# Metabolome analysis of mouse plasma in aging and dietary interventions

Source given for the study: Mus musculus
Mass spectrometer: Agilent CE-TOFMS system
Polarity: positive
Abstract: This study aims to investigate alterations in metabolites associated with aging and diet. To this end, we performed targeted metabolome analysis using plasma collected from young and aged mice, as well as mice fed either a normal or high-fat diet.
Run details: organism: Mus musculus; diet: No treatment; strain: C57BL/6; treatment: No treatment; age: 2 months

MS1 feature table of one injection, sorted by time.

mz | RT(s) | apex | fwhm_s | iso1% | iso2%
107.072 | 1733 | 3.6e3 | 15 | - | -
68.996 | 1734 | 5.4e3 | 14 | - | -
66.917 | 1734 | 3.3e3 | 7 | - | -
67.209 | 1734 | 3.2e3 | 7 | - | -
129.029 | 1734 | 7.1e3 | 11 | - | -
68.024 | 1735 | 4.1e3 | 11 | - | -
153.035 | 1736 | 7.2e3 | 15 | - | -
182.033 | 1736 | 3.6e3 | 16 | - | -
162.995 | 1737 | 3.9e3 | 11 | - | -
69.000 | 1738 | 5.4e3 | 7 | - | -
66.024 | 1739 | 8.6e3 | 3 | - | -
83.149 | 1741 | 2.7e3 | 21 | - | -
182.038 | 1742 | 3.0e3 | 9 | - | -
162.990 | 1743 | 4.1e3 | 5 | - | -
64.914 | 1743 | 2.4e3 | 5 | - | -
116.986 | 1746 | 4.6e3 | 3 | - | -
97.203 | 1746 | 2.4e3 | 3 | - | -
66.028 | 1747 | 8.8e3 | 7 | - | -
84.962 | 1748 | 3.4e3 | 30 | - | -
153.031 | 1750 | 6.9e3 | 5 | - | -
66.230 | 1752 | 8.4e3 | 29 | - | -
129.033 | 1752 | 7.1e3 | 21 | - | -
297.239 | 1752 | 3.0e3 | 44 | - | -
67.318 | 1753 | 2.8e3 | 5 | - | -
267.228 | 1753 | 2.4e3 | 7 | - | -
66.822 | 1754 | 3.8e3 | 7 | - | -
107.072 | 1754 | 3.7e3 | 98 | - | -
64.979 | 1754 | 2.8e3 | 5 | - | -
67.295 | 1754 | 2.8e3 | 4 | - | -
67.427 | 1754 | 2.5e3 | 5 | - | -
267.234 | 1754 | 2.3e3 | 11 | - | -
66.643 | 1755 | 4.5e3 | 6 | - | -
66.804 | 1756 | 3.8e3 | 7 | - | -
165.015 | 1756 | 2.8e3 | 17 | - | -
66.390 | 1757 | 6.1e3 | 5 | - | -
67.021 | 1758 | 3.3e3 | 6 | - | -
153.035 | 1760 | 6.9e3 | 12 | - | -
162.991 | 1760 | 4.6e3 | 15 | - | -
135.023 | 1760 | 3.9e3 | 10 | - | -
101.009 | 1760 | 2.3e3 | 14 | - | -
